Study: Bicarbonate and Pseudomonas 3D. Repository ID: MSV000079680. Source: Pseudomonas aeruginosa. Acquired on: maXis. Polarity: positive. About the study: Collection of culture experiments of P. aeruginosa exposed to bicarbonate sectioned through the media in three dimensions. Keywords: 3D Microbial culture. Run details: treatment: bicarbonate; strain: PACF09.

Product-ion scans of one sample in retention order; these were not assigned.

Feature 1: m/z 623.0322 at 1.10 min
"623.0394","70"
"582.1379","32"
"558.0225","100"
"541.0312","29"
"540.0090","77"
"537.0576","27"
"527.3316","31"
"489.7077","26"
"488.7757","27"
"477.9817","25"
"466.8821","31"
"456.8901","25"
"455.9983","27"
"438.8569","28"
"415.9773","45"
"413.9908","32"
"402.4509","50"
"392.8271","29"
"370.9367","25"
"362.7021","30"
"353.9951","26"
"352.9599","37"
"332.9586","38"
"330.8546","38"
"296.8152","27"
"228.9063","39"
"160.9042","34"
"112.0510","27"

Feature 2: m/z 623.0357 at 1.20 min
"611.5399","54"
"594.2238","58"
"560.0129","52"
"558.0342","100"
"540.1025","61"
"540.0172","85"
"539.3405","59"
"533.3928","49"
"495.0406","58"
"478.9772","55"
"478.0771","49"
"476.9695","46"
"475.9826","54"
"467.2389","47"
"451.4638","63"
"432.1785","49"
"431.7695","48"
"396.9669","55"
"396.7848","43"
"393.9509","50"
"383.2810","48"
"352.9414","48"
"290.9171","57"
"290.0057","47"
"245.9361","53"
"194.8554","59"
"152.0506","49"
"105.0316","43"

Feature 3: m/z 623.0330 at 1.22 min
"623.0297","100"
"602.0065","30"
"579.0822","30"
"558.0262","79"
"544.0361","32"
"540.0104","62"
"522.6133","41"
"487.2476","27"
"478.0048","34"
"476.5527","32"
"448.1964","49"
"415.9633","28"
"415.1345","27"
"394.0218","29"
"393.9508","44"
"375.0752","35"
"373.9558","29"
"360.1740","31"
"336.9568","36"
"335.2112","32"
"331.9474","55"
"319.8478","26"
"310.0168","32"
"269.9790","32"
"269.9398","44"
"247.9258","34"
"245.9454","39"
"204.9724","27"

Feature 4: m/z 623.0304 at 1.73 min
"623.0355","100"
"607.7108","32"
"584.9174","27"
"540.9935","33"
"540.0182","61"
"538.8228","39"
"511.4983","47"
"475.9887","34"
"461.1909","26"
"455.9939","28"
"455.7473","35"
"449.4717","32"
"438.7148","27"
"430.7904","41"
"417.3401","35"
"415.9769","26"
"413.1397","28"
"397.2436","28"
"395.9689","26"
"393.9748","28"
"372.9527","30"
"351.9760","34"
"340.9232","39"
"335.0143","26"
"331.2158","36"
"287.9474","36"
"276.1703","37"
"265.9341","38"

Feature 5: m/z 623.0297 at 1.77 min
"623.0219","100"
"618.2428","55"
"580.7764","37"
"539.9988","77"
"538.0989","54"
"479.0029","37"
"477.9955","48"
"476.9897","53"
"475.9779","59"
"465.8560","69"
"464.8869","39"
"464.8354","42"
"447.0606","64"
"444.8065","51"
"431.9839","55"
"414.9561","44"
"410.7113","39"
"405.8114","40"
"395.9613","52"
"319.8120","67"
"300.8906","43"
"289.0179","43"
"287.9510","45"
"285.9173","67"
"242.9431","42"
"229.0536","46"
"211.9344","38"
"125.9906","57"

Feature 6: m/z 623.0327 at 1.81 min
"623.0261","100"
"621.0178","63"
"602.0103","56"
"578.7941","76"
"549.0026","66"
"542.8257","70"
"540.0080","98"
"520.1161","67"
"482.1615","65"
"474.1812","56"
"464.1323","58"
"456.0186","57"
"425.4558","52"
"415.9744","90"
"411.9686","62"
"381.0846","56"
"373.9589","71"
"355.9232","76"
"335.2506","46"
"335.0541","49"
"331.9555","94"
"290.9232","62"
"289.9476","67"
"269.9393","65"
"268.9800","56"
"255.2175","48"
"229.9808","64"
"228.9841","56"

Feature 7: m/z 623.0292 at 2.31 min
"623.0312","100"
"558.0259","67"
"557.1695","68"
"540.1984","53"
"540.0737","62"
"540.0086","65"
"535.7954","53"
"525.8712","56"
"518.0013","65"
"507.3392","56"
"507.2184","61"
"491.7281","66"
"477.9868","100"
"475.9978","65"
"457.9778","56"
"412.8729","72"
"394.9608","58"
"383.8992","62"
"380.9683","72"
"372.9564","62"
"361.1965","67"
"352.9594","67"
"352.0338","56"
"341.2349","51"
"327.3275","57"
"314.2022","53"
"311.0041","57"
"127.9847","52"

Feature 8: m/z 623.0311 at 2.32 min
"601.4941","43"
"559.7725","39"
"558.9968","52"
"540.0045","100"
"533.4152","42"
"516.9890","53"
"480.5747","54"
"475.9910","38"
"455.9981","41"
"453.9883","47"
"441.9311","42"
"436.9142","53"
"435.3783","50"
"430.2958","52"
"427.2212","73"
"416.0257","44"
"393.9545","42"
"359.2351","43"
"352.9634","54"
"346.9358","46"
"341.8710","44"
"330.0557","42"
"310.8116","42"
"269.9331","58"
"266.9954","67"
"250.9709","46"
"208.9815","50"
"168.0029","50"

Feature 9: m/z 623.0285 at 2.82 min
"623.0334","51"
"611.8050","30"
"558.0198","45"
"540.0108","100"
"517.7306","34"
"483.0007","27"
"482.7954","40"
"482.3194","26"
"482.0008","25"
"477.9993","27"
"460.0353","28"
"452.1268","26"
"452.0212","51"
"450.9526","34"
"445.8721","39"
"396.9429","35"
"387.3934","32"
"383.8530","25"
"362.1269","26"
"358.1961","35"
"352.8366","31"
"336.8472","32"
"327.9612","33"
"308.9362","31"
"279.0952","27"
"246.9220","24"
"111.1208","36"
"109.1038","32"

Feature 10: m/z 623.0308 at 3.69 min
"623.0251","49"
"548.4866","45"
"540.0056","100"
"529.9869","47"
"523.8636","42"
"496.0048","54"
"493.2595","44"
"486.0635","49"
"477.9828","52"
"476.0059","56"
"474.9310","41"
"464.4500","52"
"415.9640","41"
"413.9850","51"
"403.4045","52"
"359.1636","41"
"349.9897","58"
"345.0023","41"
"328.8365","54"
"305.0251","51"
"289.1363","58"
"247.9257","53"
"209.1943","58"
"188.0974","50"
"161.0252","51"
"145.0661","43"
"127.0914","54"
"104.1107","57"

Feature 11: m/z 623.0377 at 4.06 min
"623.0314","59"
"577.0176","37"
"540.0164","100"
"501.2070","36"
"500.9356","44"
"495.9962","45"
"495.2704","38"
"477.9838","93"
"476.9780","34"
"475.2821","34"
"458.8638","40"
"455.9771","43"
"442.7716","34"
"419.5038","39"
"413.9770","34"
"400.9809","37"
"377.0565","34"
"371.8829","39"
"329.9550","49"
"326.3182","41"
"276.0221","49"
"274.9235","36"
"259.0205","46"
"256.9325","57"
"205.1147","57"
"195.0690","40"
"176.9750","47"
"112.1310","43"

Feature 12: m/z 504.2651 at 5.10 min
"504.2627","100"
"499.9397","6"
"488.2707","10"
"486.2418","20"
"485.0915","9"
"450.2314","7"
"447.9315","8"
"444.1993","6"
"440.2449","10"
"424.2235","8"
"406.2364","10"
"389.9370","8"
"372.0020","9"
"370.9599","11"
"347.0584","12"
"325.0521","8"
"307.2268","8"
"299.1349","9"
"297.0689","8"
"291.1544","6"
"283.1313","8"
"276.0849","11"
"275.9462","7"
"254.0983","7"
"237.1444","11"
"217.0817","10"
"178.0424","9"
"140.0727","11"

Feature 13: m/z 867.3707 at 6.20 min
"455.1731","12"
"454.1689","29"
"453.2673","4"
"453.1649","100"
"438.1876","5"

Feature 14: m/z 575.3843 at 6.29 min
"558.1837","7"
"556.1614","7"
"514.2083","7"
"484.1980","9"
"471.0873","8"
"403.3203","7"
"399.1515","7"
"355.7397","10"
"329.9257","7"
"328.2201","8"
"307.2194","8"
"290.0324","7"
"289.1968","18"
"288.2373","14"
"288.1916","100"
"278.9123","6"
"277.1722","7"
"267.1512","9"
"242.1195","8"
"235.1707","9"
"234.9543","9"
"216.0517","9"
"210.9660","8"
"205.0490","7"
"187.0627","7"
"159.0781","8"
"151.1546","7"
"114.8797","7"

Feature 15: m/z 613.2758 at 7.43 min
"611.3535","7"
"573.3220","7"
"520.4017","8"
"369.1886","8"
"339.1650","9"
"337.1886","7"
"337.1007","7"
"336.2559","7"
"336.2255","12"
"336.1273","33"
"335.9717","7"
"335.2150","29"
"335.1238","100"
"333.2393","10"
"333.1965","13"
"333.1641","8"
"332.1823","12"
"331.1960","7"
"329.2029","7"
"325.1768","8"
"313.3360","8"
"302.1458","11"
"301.1380","32"
"246.0759","7"
"194.1148","7"
"168.9935","7"
"160.9644","7"
"111.1165","7"

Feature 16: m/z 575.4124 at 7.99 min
"575.4104","100"
"573.4651","12"
"525.3337","13"
"496.2302","13"
"425.0298","15"
"409.0892","14"
"392.3226","17"
"377.2684","11"
"367.2778","16"
"363.2471","15"
"354.2117","11"
"349.2498","13"
"336.2962","13"
"321.2430","13"
"317.6932","11"
"307.1741","14"
"305.2235","13"
"291.2345","18"
"280.1253","11"
"279.1148","14"
"251.1691","12"
"249.8981","14"
"239.2257","12"
"231.0614","16"
"226.1925","12"
"149.0194","16"
"140.0678","13"
"121.0232","13"

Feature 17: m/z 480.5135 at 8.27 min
"480.5086","100"
"426.2439","14"
"415.3165","12"
"399.7786","14"
"386.1423","11"
"374.1593","13"
"367.7963","12"
"355.0709","14"
"319.7623","16"
"299.0595","17"
"284.3297","11"
"284.2962","11"
"281.0544","11"
"267.0019","12"
"256.2735","16"
"255.2813","14"
"254.2755","15"
"238.0480","12"
"230.2455","11"
"225.1176","14"
"207.1436","17"
"207.0235","11"
"205.1316","14"
"201.1314","15"
"199.0788","15"
"187.0030","12"
"133.0785","12"
"80.9456","13"

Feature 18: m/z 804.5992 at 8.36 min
"804.6053","14"
"794.4866","12"
"661.6394","15"
"631.3104","12"
"621.6034","12"
"511.2879","14"
"489.1495","12"
"474.2927","13"
"446.3552","12"
"384.1882","13"
"383.1954","13"
"375.2524","12"
"311.3027","14"
"279.1451","13"
"274.1068","14"
"273.1335","17"
"265.8633","17"
"242.2684","12"
"222.0920","12"
"221.1362","16"
"185.0771","25"
"184.1036","16"
"184.0729","100"
"177.1139","18"
"133.0883","16"
"102.0422","13"
"90.0592","12"
"87.0440","16"

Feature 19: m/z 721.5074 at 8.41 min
"721.5014","100"
"718.2761","13"
"666.4933","20"
"579.5314","16"
"551.4968","24"
"458.0084","13"
"435.3069","16"
"418.7184","13"
"393.2828","14"
"378.3282","20"
"365.1320","12"
"363.2872","15"
"362.2897","13"
"319.1443","13"
"308.2834","14"
"305.2085","13"
"279.0355","13"
"273.1532","13"
"269.1534","16"
"267.2328","13"
"262.8447","16"
"258.8446","16"
"250.1781","13"
"185.9933","16"
"185.0781","17"
"184.0737","33"
"163.1460","14"
"131.0684","15"

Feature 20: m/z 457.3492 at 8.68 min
"457.3488","100"
"455.5143","11"
"454.5085","14"
"436.5199","12"
"415.3127","10"
"391.2647","10"
"378.3275","9"
"342.2499","9"
"320.1998","13"
"318.1756","11"
"283.0777","10"
"275.1212","11"
"267.2815","10"
"260.2825","10"
"241.1867","10"
"241.0694","12"
"225.0939","9"
"219.1424","14"
"216.1162","11"
"207.1380","10"
"188.9872","10"
"140.9917","10"
"135.9813","14"
"135.9280","10"
"135.1180","9"
"119.0828","12"
"97.0976","10"
"81.0673","11"

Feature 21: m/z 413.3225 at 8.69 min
"413.3240","100"
"396.4284","14"
"396.0525","8"
"381.1901","8"
"337.2195","8"
"320.1038","12"
"295.1874","15"
"267.1125","10"
"259.9202","10"
"254.0285","8"
"227.0186","8"
"214.2530","9"
"207.1409","11"
"202.0318","11"
"193.1526","8"
"184.0743","7"
"180.0424","11"
"169.1257","11"
"164.9332","8"
"161.1261","8"
"160.0179","9"
"159.0788","7"
"157.1592","8"
"157.0994","8"
"153.1211","11"
"113.0929","11"
"107.0539","11"
"83.0897","11"

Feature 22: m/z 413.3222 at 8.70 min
"413.3223","100"
"371.2200","7"
"335.2985","8"
"327.0690","9"
"319.3004","7"
"317.0773","7"
"312.2010","9"
"279.1450","8"
"272.2044","8"
"267.1936","7"
"260.2503","8"
"248.0853","7"
"239.1780","7"
"210.1787","10"
"207.2124","7"
"193.1663","7"
"191.1109","7"
"187.1063","10"
"184.8888","8"
"184.0676","8"
"166.0147","9"
"147.0866","7"
"142.0605","11"
"135.0441","7"
"124.0908","7"
"116.0717","8"
"95.0829","7"
"81.0673","10"

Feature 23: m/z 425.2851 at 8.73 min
"425.2871","100"
"375.2861","11"
"325.3338","35"
"324.3255","31"
"301.1349","10"
"298.2203","12"
"295.0912","11"
"287.1820","11"
"275.8993","13"
"259.1606","12"
"249.0469","11"
"213.0380","11"
"213.0090","14"
"212.1106","10"
"203.0186","11"
"172.1502","11"
"165.0170","12"
"152.0797","16"
"151.0738","11"
"149.0237","11"
"145.0994","11"
"139.1118","11"
"137.1308","13"
"136.1247","12"
"135.0992","15"
"111.0829","13"
"94.0659","13"
"85.0964","13"

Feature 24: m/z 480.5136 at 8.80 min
"480.5136","100"
"450.9061","8"
"425.4728","8"
"421.8111","8"
"347.1729","7"
"339.0799","7"
"337.6575","7"
"327.3027","10"
"319.2898","7"
"315.2253","8"
"314.3365","7"
"310.2232","7"
"298.2964","7"
"256.2626","19"
"254.2788","11"
"248.2043","7"
"241.2823","8"
"240.2706","7"
"228.2299","18"
"225.1982","7"
"193.1138","7"
"185.0348","13"
"184.9699","7"
"125.0724","10"
"124.0827","9"
"123.1251","7"
"113.0823","8"
"85.0929","9"

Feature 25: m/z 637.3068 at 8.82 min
"637.3080","44"
"583.3021","10"
"583.2441","21"
"582.2471","44"
"581.2432","100"
"526.1929","33"
"525.1890","50"
"469.1078","10"
"442.7173","9"
"394.0941","28"
"393.0862","89"
"355.0356","9"
"351.2442","11"
"340.1680","10"
"337.2560","12"
"337.0257","39"
"332.8463","9"
"319.1124","10"
"295.1053","10"
"265.2737","11"
"259.2381","12"
"249.1950","10"
"246.1980","9"
"239.0445","21"
"230.0959","9"
"183.1093","11"
"147.1190","21"
"83.0505","9"

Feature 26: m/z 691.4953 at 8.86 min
"691.4958","100"
"655.6024","5"
"631.6346","6"
"552.5115","6"
"423.2003","6"
"421.3010","5"
"409.2545","6"
"391.2715","5"
"377.3073","7"
"375.3019","5"
"365.1327","5"
"347.2952","6"
"343.2655","5"
"339.2666","5"
"331.1728","5"
"327.9215","6"
"320.2815","6"
"301.1562","5"
"292.1624","5"
"252.2669","8"
"244.9830","6"
"207.0236","5"
"184.0749","14"
"179.1154","5"
"124.9986","7"
"119.9868","6"
"104.1066","7"
"86.0933","5"

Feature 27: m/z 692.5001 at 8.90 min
"692.4931","100"
"657.3184","18"
"647.3373","17"
"549.5297","20"
"450.0664","22"
"438.7526","19"
"431.9673","24"
"417.2818","18"
"413.1884","17"
"405.2990","19"
"363.2889","18"
"345.2754","19"
"337.2395","17"
"337.0952","27"
"325.2739","17"
"299.1724","19"
"286.3073","20"
"270.3121","17"
"219.1687","18"
"204.1137","27"
"185.0726","21"
"184.0731","53"
"183.9197","29"
"173.1378","22"
"144.0694","19"
"125.0003","25"
"124.0974","19"
"116.0717","19"

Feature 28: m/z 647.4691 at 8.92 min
"647.4708","100"
"645.4664","5"
"630.4711","4"
"417.3039","6"
"405.3271","5"
"395.2695","5"
"369.4221","5"
"349.2352","5"
"335.1200","7"
"334.2292","5"
"321.2392","4"
"320.1179","5"
"310.1707","5"
"309.1983","5"
"305.1432","5"
"301.1609","4"
"291.1915","5"
"264.2621","7"
"247.1251","5"
"233.1208","5"
"226.0850","4"
"203.1436","4"
"191.1878","4"
"180.1144","5"
"171.0439","5"
"170.9893","4"
"163.0088","5"
"134.0848","5"

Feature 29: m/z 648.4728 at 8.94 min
"648.4703","100"
"578.2787","20"
"528.2860","19"
"506.4315","25"
"420.7300","19"
"377.2610","20"
"351.3000","24"
"351.2404","19"
"349.2264","26"
"347.2915","18"
"338.8531","19"
"323.1231","19"
"306.2171","24"
"285.0576","19"
"284.3264","22"
"280.7947","30"
"269.1533","21"
"264.2687","57"
"263.8994","24"
"247.1689","19"
"208.1061","19"
"204.1535","23"
"164.9254","19"
"151.1426","21"
"137.0682","23"
"131.1070","19"
"107.0580","27"
"80.0842","19"

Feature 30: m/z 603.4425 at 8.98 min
"603.4369","100"
"397.2157","10"
"391.3662","11"
"375.3094","11"
"372.2504","11"
"349.2756","12"
"349.2371","11"
"347.2465","10"
"321.2428","14"
"319.2112","10"
"313.1883","11"
"297.1060","12"
"293.1765","10"
"291.1131","11"
"276.1735","11"
"273.1461","12"
"272.0008","10"
"242.9305","11"
"227.1260","10"
"203.0810","11"
"184.8913","11"
"151.1472","11"
"150.9518","11"
"133.0967","10"
"127.0935","12"
"121.1062","12"
"119.0869","11"
"109.0372","11"

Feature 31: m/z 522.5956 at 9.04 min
"522.5945","100"
"520.5751","19"
"480.5481","12"
"475.2613","9"
"389.3098","10"
"385.2415","9"
"366.8790","13"
"354.3138","10"
"328.0735","12"
"307.2273","13"
"265.1188","9"
"264.2632","12"
"261.2170","10"
"242.1079","9"
"237.0896","11"
"223.1214","10"
"202.1367","9"
"199.1129","9"
"195.1388","10"
"184.0712","10"
"176.0748","12"
"173.0781","11"
"167.0847","9"
"165.1377","10"
"147.1183","12"
"104.8932","10"
"97.0998","10"
"95.0850","12"

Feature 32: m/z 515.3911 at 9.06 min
"515.3917","100"
"513.4749","8"
"513.3381","7"
"495.5894","7"
"473.4166","8"
"469.2823","7"
"426.2527","8"
"381.3340","8"
"355.1895","7"
"331.1406","7"
"321.2325","9"
"298.2144","8"
"290.1583","9"
"282.1922","7"
"281.1682","9"
"257.2445","7"
"239.2383","8"
"237.1292","8"
"234.1907","8"
"217.0906","7"
"201.1148","7"
"195.1081","7"
"151.1110","7"
"149.0241","8"
"148.0938","8"
"125.9736","8"
"118.0828","8"
"86.0983","9"

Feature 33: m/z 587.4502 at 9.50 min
"587.4491","100"
"585.5399","13"
"585.4316","13"
"572.2901","12"
"540.4252","12"
"495.3097","12"
"442.8130","17"
"441.3878","12"
"438.8107","16"
"392.2281","13"
"387.2797","12"
"320.2777","12"
"316.3130","12"
"311.1936","12"
"300.7835","12"
"288.1938","12"
"280.0821","15"
"275.1132","13"
"247.0936","15"
"239.1164","13"
"236.2113","16"
"227.1981","12"
"205.1144","12"
"199.1712","14"
"175.0734","13"
"138.1407","14"
"132.0943","17"
"85.1038","16"

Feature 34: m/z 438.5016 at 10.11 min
"438.5012","100"
"436.3823","12"
"419.4031","14"
"405.3751","13"
"400.3040","12"
"391.2130","13"
"357.3498","13"
"338.3369","12"
"287.1351","13"
"259.0745","12"
"255.0367","11"
"245.2224","12"
"239.1440","11"
"216.0020","13"
"210.1900","13"
"184.0652","13"
"167.1485","14"
"165.1168","14"
"154.1335","14"
"149.0263","32"
"145.0899","14"
"135.0878","13"
"125.0891","13"
"110.0734","12"
"109.1066","15"
"107.0914","19"
"101.0700","13"
"97.1054","12"

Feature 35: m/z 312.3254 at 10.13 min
"312.3245","100"
"298.2239","11"
"285.1746","11"
"273.1526","14"
"269.1919","12"
"269.1430","11"
"256.1169","11"
"237.1163","11"
"229.1405","12"
"227.1589","13"
"202.0851","11"
"198.1484","11"
"192.0790","14"
"188.1134","12"
"186.0509","20"
"175.0619","29"
"174.0507","14"
"172.0893","11"
"163.1456","12"
"149.0722","21"
"146.0227","12"
"131.0884","14"
"123.0962","12"
"116.1069","23"
"110.0420","12"
"96.0953","13"
"95.0866","14"
"91.0578","11"

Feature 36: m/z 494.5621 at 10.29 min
"494.5638","100"
"492.5600","3"
"449.3185","3"
"391.3060","3"
"351.8313","3"
"339.3310","3"
"324.3534","4"
"305.2078","3"
"303.3112","3"
"298.8172","3"
"285.1738","3"
"272.3101","4"
"270.3195","7"
"258.2776","3"
"255.1151","3"
"243.8756","3"
"242.2795","3"
"240.2695","3"
"199.1396","4"
"179.1811","3"
"178.0123","3"
"173.8623","3"
"149.0985","3"
"124.0814","4"
"121.0074","3"
"107.0822","3"
"101.0661","4"
"56.0735","3"

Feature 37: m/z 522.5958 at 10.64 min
"522.5974","100"
"520.5778","14"
"520.4017","6"
"506.5594","10"
"478.3934","5"
"446.5348","5"
"409.2378","6"
"403.3560","5"
"398.8892","5"
"379.1662","5"
"375.2747","7"
"354.3499","6"
"332.0591","6"
"313.3219","7"
"276.1669","5"
"261.0072","6"
"253.0500","6"
"225.0249","6"
"207.0261","5"
"184.0732","6"
"177.0858","5"
"163.0847","6"
"115.0821","5"
"113.1308","5"
"106.0647","5"
"101.0964","5"
"101.0695","7"
"97.1034","5"

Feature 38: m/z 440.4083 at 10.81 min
"438.4971","100"
"438.4593","11"
"438.2314","9"
"406.2631","8"
"384.1832","10"
"380.3745","11"
"371.1731","10"
"307.2328","11"
"290.1166","12"
"271.1750","11"
"270.3311","9"
"254.2845","11"
"243.2494","9"
"232.1713","11"
"226.2549","10"
"214.2266","9"
"199.1288","11"
"198.2099","11"
"186.1880","10"
"184.0784","9"
"171.0305","10"
"151.1104","9"
"132.1031","11"
"115.0756","10"
"111.0430","10"
"107.0825","9"
"106.0584","9"
"95.0865","10"

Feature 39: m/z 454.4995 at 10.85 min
"454.4951","100"
"452.5331","18"
"436.4818","19"
"433.3708","10"
"411.3376","17"
"408.4181","11"
"368.2516","11"
"352.4012","10"
"329.1298","10"
"289.1002","11"
"258.2783","17"
"255.2910","24"
"254.2848","31"
"230.2436","15"
"226.2537","20"
"203.2294","11"
"202.2106","11"
"198.2281","12"
"185.1328","12"
"140.1437","10"
"123.0748","10"
"121.1091","10"
"113.0675","11"
"109.1063","10"
"109.0606","13"
"106.0698","12"
"95.0852","12"
"83.1063","10"

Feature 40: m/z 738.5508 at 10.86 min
"738.5551","100"
"736.5002","8"
"735.5781","6"
"734.5733","13"
"697.4473","7"
"640.4048","7"
"601.5233","11"
"599.5239","8"
"598.4633","8"
"573.7868","7"
"564.5301","7"
"547.9581","9"
"494.4276","7"
"487.8506","7"
"401.2849","7"
"401.2530","6"
"358.0282","8"
"337.2608","8"
"303.1329","11"
"260.1743","7"
"247.1542","7"
"231.1018","7"
"205.1068","8"
"186.0780","8"
"184.0751","17"
"164.0109","18"
"153.1266","7"
"150.1306","7"

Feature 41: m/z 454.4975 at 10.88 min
"454.4953","100"
"436.4954","18"
"400.8852","11"
"391.2723","10"
"385.3616","10"
"372.1588","10"
"342.8715","12"
"311.1692","10"
"283.3184","12"
"282.3047","10"
"281.1611","10"
"258.2766","25"
"254.2770","16"
"240.2336","14"
"237.2176","11"
"228.2328","11"
"221.1685","11"
"215.1033","11"
"213.1109","11"
"198.2214","14"
"193.1967","12"
"191.1850","10"
"183.1200","10"
"177.1638","11"
"155.1496","11"
"122.1103","16"
"119.0849","12"
"101.0684","10"

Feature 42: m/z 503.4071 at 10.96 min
"503.4096","100"
"501.4367","37"
"501.3808","24"
"501.3410","23"
"460.1627","22"
"457.3972","39"
"398.2782","20"
"393.1852","24"
"389.1241","21"
"371.1468","22"
"343.2614","25"
"319.3036","21"
"271.1360","20"
"256.2602","25"
"253.0912","27"
"237.0950","24"
"201.1115","23"
"167.1407","23"
"165.1091","23"
"164.0788","22"
"155.0108","25"
"149.0553","21"
"135.1184","32"
"124.0885","22"
"121.0985","20"
"111.1123","21"
"101.0768","28"
"95.0828","21"

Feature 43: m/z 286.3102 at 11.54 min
"254.1651","14"
"240.2371","14"
"228.8946","14"
"216.1019","20"
"213.0939","13"
"202.0875","14"
"200.0947","16"
"198.0932","14"
"195.8864","13"
"188.1195","15"
"188.0710","76"
"187.1311","14"
"187.0605","27"
"186.0558","67"
"185.1406","14"
"176.0665","13"
"175.0614","100"
"166.0970","15"
"161.0557","13"
"159.0966","15"
"158.0753","15"
"147.0677","28"
"146.0616","59"
"113.0614","15"
"97.0586","21"
"95.0831","14"
"84.0474","14"
"79.0506","14"

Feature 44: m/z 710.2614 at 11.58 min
"708.2691","12"
"671.2513","15"
"671.2165","15"
"670.2349","31"
"669.2310","83"
"668.7376","19"
"668.2435","60"
"667.2339","100"
"664.4586","27"
"663.4570","22"
"651.2578","11"
"609.3754","9"
"608.3840","19"
"607.3896","52"
"584.7255","9"
"553.3184","10"
"552.3398","12"
"551.3312","18"
"513.4201","10"
"495.2705","26"
"435.1958","9"
"373.2276","9"
"328.3211","11"
"294.9005","9"
"292.2473","13"
"226.1328","9"
"205.1003","9"
"142.9836","11"

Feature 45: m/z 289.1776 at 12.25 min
"246.1045","20"
"232.1296","22"
"227.1106","19"
"206.1495","30"
"202.0912","24"
"190.1258","20"
"189.1209","23"
"188.0691","38"
"176.0623","33"
"175.0632","100"
"174.0599","21"
"171.0649","18"
"166.1022","20"
"165.1145","38"
"159.0430","18"
"157.0471","19"
"149.0892","17"
"148.1058","18"
"148.0865","18"
"147.0704","43"
"146.0601","48"
"142.0739","21"
"136.0926","22"
"124.0868","54"
"123.1186","18"
"123.0965","21"
"105.0723","22"
"97.0683","19"

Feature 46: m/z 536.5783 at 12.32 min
"536.5776","100"
"534.3447","13"
"476.5278","9"
"439.1913","9"
"399.1873","11"
"396.4017","10"
"368.1902","10"
"347.1258","13"
"325.6587","13"
"309.0699","11"
"299.2766","9"
"285.1893","11"
"277.1931","11"
"268.2970","10"
"267.2626","10"
"266.1686","9"
"264.2695","14"
"235.1512","10"
"201.0898","10"
"194.1461","10"
"185.8826","11"
"184.0699","10"
"171.0574","11"
"155.1823","11"
"125.0985","10"
"124.0890","12"
"101.0729","13"
"94.0625","11"

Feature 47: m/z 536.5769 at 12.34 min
"536.5789","100"
"493.5316","11"
"493.3360","10"
"487.4896","10"
"480.1400","9"
"474.8972","10"
"435.1884","10"
"343.1592","9"
"337.8079","9"
"319.0772","9"
"309.1743","9"
"301.3568","13"
"284.2983","10"
"282.2751","19"
"265.0992","9"
"264.2746","10"
"183.0154","9"
"182.1935","10"
"179.1396","10"
"179.0040","14"
"172.1170","10"
"167.1669","11"
"162.1068","9"
"158.1553","13"
"113.0607","10"
"109.0915","9"
"101.0688","9"
"89.0585","10"

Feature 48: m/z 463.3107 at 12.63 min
"463.3151","52"
"461.5128","57"
"461.3763","55"
"461.3335","100"
"461.3036","51"
"444.4389","56"
"443.2747","60"
"433.2337","65"
"406.3373","54"
"405.1961","58"
"347.2998","54"
"346.1376","71"
"343.2038","49"
"261.2235","69"
"246.1642","51"
"242.2936","68"
"235.0496","73"
"203.1130","62"
"203.0875","49"
"193.0149","57"
"191.0289","63"
"125.0607","49"
"121.0980","54"
"107.9754","72"
"107.0480","59"
"102.0745","66"
"101.0708","60"
"85.1023","75"

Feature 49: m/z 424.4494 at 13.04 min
"424.4460","100"
"421.2466","10"
"325.3017","12"
"321.1526","10"
"312.1438","10"
"303.1316","10"
"283.2640","11"
"266.1216","10"
"247.1149","9"
"242.2829","11"
"233.0078","12"
"227.0238","12"
"213.0900","12"
"204.0109","10"
"200.1987","22"
"198.2405","10"
"184.9855","13"
"184.8882","13"
"177.1622","12"
"172.1579","10"
"170.0647","10"
"161.0221","10"
"149.1254","11"
"143.1210","9"
"128.0992","13"
"123.1137","12"
"121.0732","10"
"114.0925","9"

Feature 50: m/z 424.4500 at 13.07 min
"424.4519","100"
"422.2142","11"
"408.4528","12"
"406.7332","12"
"388.3174","11"
"385.1784","11"
"341.0742","11"
"336.2893","13"
"324.3304","12"
"314.2873","11"
"311.1004","11"
"309.1006","16"
"301.1365","13"
"268.3126","10"
"257.2703","11"
"256.2637","14"
"212.1342","13"
"209.1397","12"
"205.1375","15"
"201.2026","29"
"200.2057","28"
"173.1719","19"
"172.1637","11"
"162.0459","11"
"157.0296","11"
"125.0826","11"
"111.1167","25"
"109.1018","13"

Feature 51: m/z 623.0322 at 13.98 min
"623.0328","62"
"610.1485","66"
"580.8573","60"
"579.9044","57"
"549.7623","56"
"539.9988","60"
"539.7366","55"
"501.0283","61"
"477.9850","100"
"436.3324","68"
"394.9569","61"
"393.9750","78"
"356.1746","56"
"352.9445","54"
"347.8247","60"
"345.1200","55"
"329.2760","57"
"272.9392","52"
"265.1017","52"
"223.0762","60"
"212.2469","54"
"197.0728","64"
"186.9621","56"
"162.1418","72"
"152.0479","64"
"150.0447","57"
"148.1878","63"
"120.9925","69"
